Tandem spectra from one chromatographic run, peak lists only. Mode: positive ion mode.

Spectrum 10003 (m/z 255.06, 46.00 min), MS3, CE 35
(136.9843, 33) / (144.9427, 8) / (171.0155, 6) / (185.0038, 6) / (199.0123, 100) / (209.2662, 4) / (211.0297, 7) / (213.0838, 7) / (226.9684, 51) / (237.0581, 18)

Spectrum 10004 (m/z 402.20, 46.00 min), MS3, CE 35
(165.2722, 8) / (226.5046, 4) / (255.1878, 100) / (357.1812, 6) / (373.8690, 6) / (384.2799, 27)

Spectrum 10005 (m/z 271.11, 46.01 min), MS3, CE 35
(144.9958, 15) / (148.9276, 31) / (152.9730, 100) / (154.0208, 4) / (159.0130, 22) / (165.1104, 5) / (187.0869, 14) / (197.0669, 5) / (215.0336, 98) / (216.1628, 6) / (225.1541, 12) / (227.1382, 5) / (243.0814, 87) / (244.1581, 5) / (253.0428, 50)

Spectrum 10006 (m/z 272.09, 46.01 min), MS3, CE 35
(133.9949, 4) / (145.0238, 11) / (146.0122, 7) / (149.0150, 9) / (150.0789, 12) / (152.9298, 39) / (153.9780, 41) / (158.9812, 10) / (160.0592, 13) / (165.0615, 5) / (165.8921, 7) / (198.1817, 13) / (215.0208, 6) / (216.1454, 100) / (228.1989, 5) / (243.3777, 8) / (244.0852, 79) / (254.1144, 46)

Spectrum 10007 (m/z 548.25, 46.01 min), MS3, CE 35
(296.3218, 5) / (417.1553, 4) / (435.3020, 6) / (459.1108, 14) / (502.2722, 4) / (503.3556, 4) / (520.3049, 21) / (530.2419, 100)

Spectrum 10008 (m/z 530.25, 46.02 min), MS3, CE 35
(296.1460, 7) / (367.1237, 5) / (417.1923, 8) / (459.1023, 100) / (485.1283, 5) / (502.3403, 13)

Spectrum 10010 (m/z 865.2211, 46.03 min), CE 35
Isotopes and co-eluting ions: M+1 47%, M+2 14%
(449.4801, 33) / (464.2935, 30) / (500.4026, 24) / (548.1599, 32) / (574.6233, 58) / (599.1786, 29) / (603.4750, 37) / (605.4163, 28) / (618.2919, 28) / (619.4749, 28) / (627.3076, 27) / (702.4787, 25) / (703.5904, 35) / (733.5134, 34) / (734.5185, 87) / (748.2536, 29) / (765.3305, 45) / (819.1218, 59) / (820.6622, 26) / (846.6376, 81) / (847.4746, 100) / (848.3270, 38)

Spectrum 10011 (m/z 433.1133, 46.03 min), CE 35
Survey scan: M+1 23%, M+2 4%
(271.1101, 100) / (272.1809, 9)

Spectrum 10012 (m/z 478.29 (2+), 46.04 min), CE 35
(156.1307, 11) / (213.1242, 4) / (265.2217, 7) / (279.1996, 8) / (312.1809, 5) / (319.1266, 54) / (326.1325, 7) / (329.1700, 44) / (347.1815, 100) / (460.3309, 13) / (629.3671, 19) / (630.3712, 5) / (676.4810, 24) / (677.5776, 6)

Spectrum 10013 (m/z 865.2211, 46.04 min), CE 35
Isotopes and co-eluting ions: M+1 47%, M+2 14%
(460.2328, 15) / (500.2509, 40) / (506.3348, 100) / (530.2690, 17) / (605.5672, 15) / (615.1956, 16) / (623.5818, 21) / (627.3460, 17) / (645.4084, 22) / (653.3848, 15) / (663.4982, 28) / (716.2891, 30) / (718.8015, 16) / (720.7518, 16) / (734.4741, 92) / (782.8145, 16) / (818.2374, 23) / (819.5515, 21) / (823.0546, 15) / (829.5056, 15) / (847.4413, 62) / (848.6404, 31)

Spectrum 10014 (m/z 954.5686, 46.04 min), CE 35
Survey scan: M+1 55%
(351.2758, 5) / (563.3846, 6) / (629.4066, 92) / (648.5687, 4) / (676.4556, 100) / (742.3930, 11)

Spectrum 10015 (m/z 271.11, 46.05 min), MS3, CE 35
(144.9830, 12) / (149.0311, 27) / (152.9328, 86) / (159.0255, 13) / (187.0554, 10) / (215.1018, 100) / (216.1580, 6) / (225.1459, 13) / (227.0061, 5) / (243.0522, 83) / (244.0460, 5) / (253.0650, 54)

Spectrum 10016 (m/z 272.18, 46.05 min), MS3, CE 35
(144.9795, 9) / (145.9244, 4) / (148.9692, 16) / (149.9894, 34) / (152.8649, 59) / (154.0270, 62) / (159.9794, 15) / (165.9051, 7) / (187.8924, 17) / (204.2505, 7) / (215.0911, 17) / (216.0500, 85) / (225.9140, 13) / (243.5234, 10) / (244.1992, 100) / (254.1317, 81)

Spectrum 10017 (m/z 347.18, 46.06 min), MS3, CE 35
(156.0159, 8) / (319.1838, 100)

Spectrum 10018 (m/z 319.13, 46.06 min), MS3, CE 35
(156.1597, 100) / (301.3679, 6)

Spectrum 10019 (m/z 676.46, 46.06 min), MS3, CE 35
(351.2605, 21) / (436.3965, 7) / (464.3440, 35) / (535.5175, 9) / (563.4208, 100) / (577.4620, 14) / (579.5121, 6) / (648.5655, 86) / (658.5682, 13)

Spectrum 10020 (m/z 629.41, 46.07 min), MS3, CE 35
(279.0555, 9) / (323.2563, 34) / (351.2390, 100) / (466.3246, 5) / (532.3016, 8) / (542.3871, 6)

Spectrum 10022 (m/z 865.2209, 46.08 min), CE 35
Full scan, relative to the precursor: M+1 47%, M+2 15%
(506.2876, 74) / (532.3156, 32) / (571.4944, 31) / (583.7813, 31) / (605.3210, 38) / (621.5419, 29) / (629.6201, 28) / (641.0574, 36) / (659.3427, 29) / (699.1314, 39) / (700.4860, 31) / (715.6959, 94) / (718.4858, 94) / (733.8658, 62) / (734.8098, 49) / (749.3079, 28) / (785.7194, 28) / (791.3387, 31) / (820.5991, 45) / (827.2960, 53) / (846.6022, 100) / (847.6362, 72)

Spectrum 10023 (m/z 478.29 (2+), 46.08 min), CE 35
(156.1639, 11) / (213.1065, 5) / (265.1537, 5) / (279.2169, 15) / (312.1423, 6) / (319.1550, 55) / (326.1324, 7) / (329.2201, 38) / (347.1163, 100) / (460.3114, 12) / (629.4578, 30) / (630.5086, 7) / (676.4412, 34) / (677.5460, 9)

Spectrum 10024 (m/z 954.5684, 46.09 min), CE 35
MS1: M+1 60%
(563.4451, 6) / (629.4234, 91) / (676.4590, 100) / (742.4223, 11)

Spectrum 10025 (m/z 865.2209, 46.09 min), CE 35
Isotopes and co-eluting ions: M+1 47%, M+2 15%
(503.4205, 18) / (506.2490, 100) / (623.2006, 22) / (645.1954, 26) / (682.4211, 16) / (683.7097, 15) / (684.3220, 16) / (698.5349, 13) / (700.3941, 24) / (719.3876, 25) / (751.7097, 13) / (760.1805, 18) / (765.4888, 29) / (789.8068, 25) / (799.2744, 14) / (800.3742, 16) / (827.0713, 16) / (830.3588, 15) / (834.6191, 18) / (844.2640, 23) / (847.6723, 42) / (848.4717, 25)

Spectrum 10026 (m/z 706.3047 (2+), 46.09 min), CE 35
(574.4393, 5) / (575.5413, 8) / (583.4658, 11) / (604.3214, 6) / (618.4553, 5) / (632.2287, 29) / (633.1121, 8) / (641.0415, 100) / (649.8736, 8) / (650.6312, 6) / (659.7471, 9) / (668.6913, 7) / (674.9344, 7) / (683.7553, 39) / (684.5746, 4) / (688.7811, 16) / (692.6008, 20) / (697.5931, 86) / (1150.6029, 4) / (1165.5083, 6) / (1170.5060, 5) / (1263.5663, 5)

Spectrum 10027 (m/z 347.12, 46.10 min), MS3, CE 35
(156.1754, 9) / (319.2085, 100)

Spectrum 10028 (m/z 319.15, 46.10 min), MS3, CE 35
(156.1443, 100) / (274.1702, 4) / (301.3698, 12)

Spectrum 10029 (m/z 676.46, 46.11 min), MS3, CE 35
(323.2281, 7) / (351.2963, 15) / (436.4049, 5) / (464.4108, 39) / (535.5094, 8) / (547.4763, 6) / (563.3652, 100) / (577.4556, 16) / (579.4343, 5) / (648.4926, 70) / (658.5249, 11)

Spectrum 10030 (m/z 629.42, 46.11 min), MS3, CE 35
(252.2102, 6) / (279.2099, 8) / (323.2977, 44) / (351.2131, 100) / (532.3344, 8)

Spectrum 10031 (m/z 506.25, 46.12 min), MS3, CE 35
(225.9853, 100) / (244.0834, 8) / (324.3360, 36) / (341.2336, 6) / (409.4750, 13) / (489.3248, 52)

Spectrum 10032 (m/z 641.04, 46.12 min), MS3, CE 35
(497.3825, 7) / (510.5764, 12) / (518.2977, 18) / (530.5552, 11) / (538.1363, 10) / (539.2681, 13) / (546.5529, 11) / (563.1194, 13) / (567.0574, 23) / (574.9370, 14) / (575.7202, 18) / (576.5423, 20) / (583.3879, 14) / (584.5977, 70) / (589.3341, 7) / (594.6906, 10) / (603.1927, 25) / (609.5187, 9) / (618.4858, 29) / (627.1890, 83) / (631.9468, 100) / (632.6093, 47)

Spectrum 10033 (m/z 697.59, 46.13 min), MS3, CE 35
(560.4427, 15) / (574.3499, 8) / (575.2039, 4) / (583.3332, 5) / (595.9071, 4) / (623.7024, 7) / (627.3696, 8) / (631.8956, 42) / (632.5809, 12) / (641.0918, 100) / (683.6716, 34) / (688.5285, 10)

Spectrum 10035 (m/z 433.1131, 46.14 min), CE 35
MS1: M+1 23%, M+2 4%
(271.0728, 100)

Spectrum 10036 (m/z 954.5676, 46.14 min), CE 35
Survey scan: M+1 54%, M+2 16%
(351.3308, 4) / (464.4127, 4) / (563.5139, 5) / (629.4772, 99) / (648.5624, 5) / (676.5428, 100) / (742.3753, 14)

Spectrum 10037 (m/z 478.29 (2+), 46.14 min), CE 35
(156.1058, 14) / (213.0325, 8) / (265.1094, 8) / (279.1249, 24) / (312.2010, 8) / (319.2135, 56) / (326.1510, 14) / (329.2288, 39) / (347.1190, 100) / (460.2894, 11) / (532.3104, 6) / (629.4295, 51) / (630.3759, 7) / (676.4664, 62) / (677.5852, 12) / (742.5419, 6)

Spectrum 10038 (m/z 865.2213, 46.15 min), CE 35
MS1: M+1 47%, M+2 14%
(506.2177, 100) / (507.3494, 57) / (606.2938, 23) / (653.4665, 20) / (661.7168, 16) / (697.5873, 16) / (701.4733, 16) / (717.4933, 20) / (719.6030, 14) / (735.3407, 16) / (741.2377, 16) / (741.8776, 22) / (752.9841, 17) / (781.6041, 14) / (787.2565, 18) / (800.0323, 14) / (804.3997, 17) / (822.0611, 14) / (830.4853, 16) / (847.6698, 42) / (848.4639, 94) / (849.4777, 26)

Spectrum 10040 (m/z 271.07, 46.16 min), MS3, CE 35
(145.0353, 20) / (148.9918, 25) / (152.9005, 98) / (159.0486, 16) / (187.0869, 12) / (196.9671, 6) / (215.0412, 91) / (225.1532, 13) / (243.0823, 100) / (253.1191, 43) / (271.0679, 11)

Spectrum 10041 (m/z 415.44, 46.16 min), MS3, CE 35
(137.9966, 100)

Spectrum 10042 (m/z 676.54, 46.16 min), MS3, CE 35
(323.2926, 4) / (351.2826, 16) / (436.3940, 6) / (464.3940, 34) / (563.4453, 100) / (577.4907, 13) / (579.4263, 5) / (648.5012, 67) / (658.5974, 8)

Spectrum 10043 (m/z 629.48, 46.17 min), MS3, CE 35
(252.0136, 4) / (279.1588, 8) / (323.2909, 43) / (351.2181, 100) / (466.2931, 6) / (532.2719, 8)

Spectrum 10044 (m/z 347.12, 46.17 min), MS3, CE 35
(156.1223, 12) / (319.2144, 100)

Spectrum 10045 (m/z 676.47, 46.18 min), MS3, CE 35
(351.2377, 16) / (436.4115, 10) / (464.3364, 34) / (535.6773, 4) / (547.3221, 5) / (563.4426, 100) / (577.5202, 17) / (648.4789, 59) / (658.4562, 8)

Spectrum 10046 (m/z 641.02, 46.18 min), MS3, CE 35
(313.0425, 10) / (503.9308, 10) / (523.9050, 5) / (538.0312, 8) / (538.7784, 12) / (546.1799, 5) / (560.4378, 6) / (562.8946, 5) / (566.8401, 16) / (574.6818, 7) / (575.7112, 26) / (576.6620, 10) / (583.3890, 17) / (584.4882, 34) / (594.3517, 8) / (603.2476, 11) / (617.0109, 10) / (618.2873, 26) / (623.3592, 11) / (626.8038, 29) / (627.4111, 16) / (632.0892, 100)

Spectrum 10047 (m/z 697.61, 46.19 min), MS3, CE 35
(492.3967, 5) / (520.2416, 5) / (560.5002, 12) / (574.4545, 9) / (575.5588, 9) / (583.9158, 10) / (585.5811, 5) / (602.9783, 4) / (618.1262, 10) / (623.5565, 7) / (625.0211, 5) / (626.9797, 12) / (632.0807, 89) / (640.8824, 100) / (641.5161, 78) / (657.3701, 5) / (660.0386, 13) / (667.3521, 6) / (680.9998, 9) / (683.6370, 54) / (688.7428, 12)

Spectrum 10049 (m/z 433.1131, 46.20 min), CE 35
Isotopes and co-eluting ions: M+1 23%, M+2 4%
(271.1064, 100)

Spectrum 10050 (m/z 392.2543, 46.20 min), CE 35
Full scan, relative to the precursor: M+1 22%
(199.0995, 18) / (227.0378, 100) / (233.1960, 9) / (261.0579, 73)

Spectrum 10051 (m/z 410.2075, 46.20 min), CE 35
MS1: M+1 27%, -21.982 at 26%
(165.9920, 9) / (217.1076, 37) / (245.0345, 100) / (263.1291, 81) / (279.1066, 6) / (392.2518, 10)

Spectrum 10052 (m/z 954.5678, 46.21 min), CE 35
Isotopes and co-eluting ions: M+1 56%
(351.2332, 5) / (563.3546, 5) / (629.4489, 93) / (630.4324, 45) / (676.4326, 100) / (677.5488, 49) / (742.4014, 11) / (743.3868, 7)

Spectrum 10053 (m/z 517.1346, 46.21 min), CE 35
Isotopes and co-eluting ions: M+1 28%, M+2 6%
(255.0877, 100) / (256.1387, 25)

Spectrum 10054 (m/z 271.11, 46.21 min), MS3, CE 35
(144.9377, 13) / (148.9947, 17) / (152.9880, 86) / (158.9978, 15) / (187.0670, 8) / (215.0777, 100) / (225.1053, 9) / (243.0304, 71) / (253.0663, 46)

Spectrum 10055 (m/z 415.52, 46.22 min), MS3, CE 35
(368.2811, 86) / (397.3623, 100)

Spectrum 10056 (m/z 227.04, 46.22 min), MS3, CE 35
(199.0745, 100)

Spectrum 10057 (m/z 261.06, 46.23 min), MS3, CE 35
(233.1574, 100)

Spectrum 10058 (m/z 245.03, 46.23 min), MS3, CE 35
(217.0748, 100)

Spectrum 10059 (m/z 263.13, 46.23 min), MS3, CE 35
(116.0610, 22) / (119.9735, 13) / (166.0134, 54) / (199.3990, 6) / (201.1102, 11) / (217.1772, 100) / (244.9721, 18)

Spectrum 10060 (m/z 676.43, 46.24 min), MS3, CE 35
(323.3845, 7) / (351.1996, 19) / (436.4239, 7) / (464.4133, 43) / (535.5828, 6) / (562.7450, 5) / (563.3990, 100) / (577.5214, 16) / (631.3664, 5) / (648.4774, 73) / (658.5862, 13)

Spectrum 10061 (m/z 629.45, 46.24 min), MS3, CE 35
(226.1938, 6) / (252.1911, 5) / (279.1809, 8) / (323.1906, 41) / (351.2417, 100) / (466.4233, 4) / (532.2622, 9) / (542.3409, 5)

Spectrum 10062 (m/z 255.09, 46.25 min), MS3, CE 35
(136.9752, 48) / (137.9910, 4) / (144.9322, 12) / (184.9981, 11) / (199.0217, 100) / (200.1108, 12) / (227.0211, 67) / (228.1333, 9) / (237.0424, 30)

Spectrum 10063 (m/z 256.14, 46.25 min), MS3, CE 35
(137.0128, 58) / (137.9733, 66) / (145.8362, 9) / (182.0464, 7) / (186.0083, 7) / (199.1912, 14) / (200.1136, 100) / (212.2262, 4) / (227.0948, 7) / (228.1034, 64) / (238.1213, 47)

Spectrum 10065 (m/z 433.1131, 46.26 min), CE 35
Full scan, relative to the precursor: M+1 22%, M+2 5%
(271.0512, 100)

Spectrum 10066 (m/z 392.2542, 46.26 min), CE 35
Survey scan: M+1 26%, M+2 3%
(199.0612, 17) / (227.0147, 100) / (233.1497, 6) / (261.1031, 42)

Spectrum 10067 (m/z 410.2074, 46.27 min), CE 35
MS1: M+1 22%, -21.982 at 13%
(120.0331, 4) / (165.9736, 7) / (217.0944, 36) / (245.0371, 100) / (263.1823, 83) / (392.2185, 10)

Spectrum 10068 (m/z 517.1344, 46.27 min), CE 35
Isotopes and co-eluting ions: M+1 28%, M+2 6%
(255.1130, 100) / (256.0819, 15)

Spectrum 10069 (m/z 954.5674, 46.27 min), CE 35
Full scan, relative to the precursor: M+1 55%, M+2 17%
(351.2069, 4) / (464.3997, 5) / (563.4087, 5) / (629.4335, 94) / (630.4473, 55) / (676.4780, 100) / (677.5490, 60) / (742.4474, 12) / (743.5175, 8)

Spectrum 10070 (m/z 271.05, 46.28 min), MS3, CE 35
(132.9980, 4) / (144.8978, 18) / (148.9488, 27) / (152.9253, 89) / (158.9462, 13) / (186.9684, 9) / (197.0175, 6) / (215.1155, 100) / (225.1912, 11) / (227.0347, 5) / (243.0181, 86) / (253.0517, 40)

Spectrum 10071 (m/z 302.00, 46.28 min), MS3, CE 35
(152.6918, 16) / (173.8173, 52) / (226.6447, 59) / (248.4785, 100) / (274.4069, 14)

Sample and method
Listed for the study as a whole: food metagenome, blank sample
Instrument: LTQ-FT (Thermo Fisher Scientific)
Sample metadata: food: Natto; organism: food metagenome
Dataset: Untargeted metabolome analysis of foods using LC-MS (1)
